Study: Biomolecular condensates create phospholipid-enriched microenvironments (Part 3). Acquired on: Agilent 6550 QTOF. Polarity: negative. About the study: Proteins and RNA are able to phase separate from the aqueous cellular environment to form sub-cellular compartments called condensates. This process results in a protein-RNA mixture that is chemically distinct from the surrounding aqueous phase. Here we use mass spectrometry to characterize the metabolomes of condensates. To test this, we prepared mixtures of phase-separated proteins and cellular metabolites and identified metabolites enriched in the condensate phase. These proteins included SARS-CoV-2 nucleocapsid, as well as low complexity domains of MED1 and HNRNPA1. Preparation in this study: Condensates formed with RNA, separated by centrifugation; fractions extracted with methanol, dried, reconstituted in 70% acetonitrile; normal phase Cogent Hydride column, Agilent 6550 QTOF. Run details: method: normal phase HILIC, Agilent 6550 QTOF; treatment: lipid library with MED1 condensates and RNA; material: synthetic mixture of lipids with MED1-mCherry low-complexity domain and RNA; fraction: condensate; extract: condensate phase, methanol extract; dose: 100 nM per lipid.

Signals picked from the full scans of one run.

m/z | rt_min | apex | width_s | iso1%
118.035 | 25.67 | 6.3e3 | 22 | -
326.029 | 25.67 | 6.1e3 | 17 | -
337.015 | 25.67 | 4.6e3 | 11 | -
296.009 | 25.69 | 2.4e4 | 21 | -
354.031 | 25.69 | 1.6e4 | 20 | -
295.012 | 25.69 | 1.3e4 | 21 | -
238.033 | 25.69 | 7.0e3 | 5 | -
325.195 | 25.69 | 6.4e3 | 6 | -
449.165 | 25.69 | 6.1e3 | 20 | -
269.005 | 25.69 | 6.0e3 | 13 | -
249.114 | 25.69 | 4.4e3 | 11 | -
304.114 | 25.69 | 3.7e3 | 5 | -
403.017 | 25.69 | 3.6e3 | 12 | -
252.003 | 25.71 | 2.2e4 | 22 | -
309.027 | 25.71 | 2.1e4 | 19 | -
355.027 | 25.71 | 1.2e4 | 20 | -
269.009 | 25.71 | 7.4e3 | 15 | -
308.035 | 25.71 | 6.8e3 | 12 | -
277.999 | 25.71 | 5.1e3 | 15 | -
287.018 | 25.71 | 4.2e3 | 8 | -
321.006 | 25.71 | 3.7e3 | 11 | -
310.024 | 25.72 | 4.0e4 | 20 | -
267.014 | 25.72 | 3.7e4 | 23 | -
223.009 | 25.72 | 2.1e4 | 30 | -
353.033 | 25.72 | 1.0e4 | 20 | -
225.003 | 25.72 | 9.6e3 | 32 | -
251.007 | 25.72 | 9.4e3 | 18 | -
268.013 | 25.72 | 8.1e3 | 31 | -
463.181 | 25.72 | 4.9e3 | 16 | -
338.021 | 25.72 | 4.1e3 | 6 | -
253.999 | 25.74 | 7.7e3 | 19 | -
679.109 | 25.74 | 6.7e3 | 16 | -
312.022 | 25.74 | 6.2e3 | 22 | -
254.997 | 25.74 | 6.0e3 | 7 | -
281.033 | 25.74 | 5.1e3 | 11 | -
323.005 | 25.74 | 4.1e3 | 9 | -
172.986 | 25.74 | 3.5e3 | 8 | -
266.017 | 25.76 | 3.0e4 | 22 | -
222.011 | 25.76 | 1.6e4 | 31 | -
280.040 | 25.76 | 4.8e3 | 11 | -
717.065 | 25.76 | 4.2e3 | 11 | -
233.043 | 25.77 | 2.6e4 | 21 | -
157.089 | 25.77 | 7.6e3 | 17 | -
173.027 | 25.79 | 1.8e4 | 192 | -
365.035 | 25.79 | 9.4e3 | 30 | -
665.094 | 25.79 | 4.7e3 | 14 | -
279.030 | 25.79 | 4.1e3 | 5 | -
255.194 | 25.81 | 4.4e3 | 19 | -
206.050 | 25.81 | 3.9e3 | 6 | -
271.030 | 25.82 | 5.5e3 | 8 | -
289.219 | 25.82 | 5.3e3 | 14 | -
287.032 | 25.82 | 4.8e3 | 6 | -
440.995 | 25.82 | 4.3e3 | 16 | -
755.020 | 25.82 | 3.8e3 | 4 | -
703.049 | 25.82 | 3.7e3 | 7 | -
191.034 | 25.84 | 1.1e4 | 14 | -
695.082 | 25.84 | 8.1e3 | 14 | -
681.067 | 25.84 | 6.5e3 | 15 | -
161.046 | 25.84 | 4.4e3 | 14 | -
671.141 | 25.84 | 4.3e3 | 12 | -
179.015 | 25.86 | 9.2e3 | 29 | -
289.031 | 25.86 | 4.0e3 | 6 | -
658.128 | 25.86 | 3.5e3 | 9 | -
419.106 | 25.86 | 3.1e3 | 7 | -
235.041 | 25.87 | 1.2e4 | 13 | -
107.019 | 25.87 | 6.1e3 | 16 | -
485.200 | 25.87 | 5.5e3 | 13 | -
733.039 | 25.87 | 5.3e3 | 9 | -
719.024 | 25.87 | 5.0e3 | 8 | -
245.082 | 25.87 | 4.4e3 | 7 | -
301.163 | 25.87 | 4.0e3 | 5 | -
42.002 | 25.89 | 2.2e4 | 151 | -
103.023 | 25.89 | 2.2e4 | 51 | -
179.071 | 25.89 | 1.5e4 | 140 | -
436.979 | 25.89 | 1.2e4 | 11 | -
388.980 | 25.89 | 7.3e3 | 13 | -
249.114 | 25.89 | 6.9e3 | 15 | -
214.050 | 25.89 | 4.4e3 | 10 | -
221.154 | 25.89 | 4.4e3 | 10 | -
281.248 | 25.89 | 4.3e3 | 7 | -
770.995 | 25.89 | 4.2e3 | 6 | -
187.025 | 25.89 | 4.1e3 | 16 | -
458.990 | 25.89 | 3.4e3 | 13 | -
369.192 | 25.91 | 2.0e4 | 71 | 27
145.098 | 25.91 | 1.8e4 | 5 | -
418.031 | 25.91 | 1.8e4 | 8 | -
265.180 | 25.91 | 1.7e4 | 141 | -
235.097 | 25.91 | 1.4e4 | 12 | -
339.181 | 25.91 | 1.3e4 | 68 | -
281.157 | 25.91 | 1.2e4 | 19 | -
655.420 | 25.91 | 1.2e4 | 58 | 47
229.012 | 25.91 | 1.2e4 | 5 | -
395.243 | 25.91 | 1.1e4 | 36 | -
228.134 | 25.91 | 1.1e4 | 6 | -
367.177 | 25.91 | 1.1e4 | 15 | -
279.159 | 25.91 | 1.1e4 | 96 | -
211.098 | 25.91 | 9.8e3 | 62 | -
235.133 | 25.91 | 9.7e3 | 44 | -
198.040 | 25.91 | 9.4e3 | 8 | -
168.030 | 25.91 | 9.1e3 | 20 | -
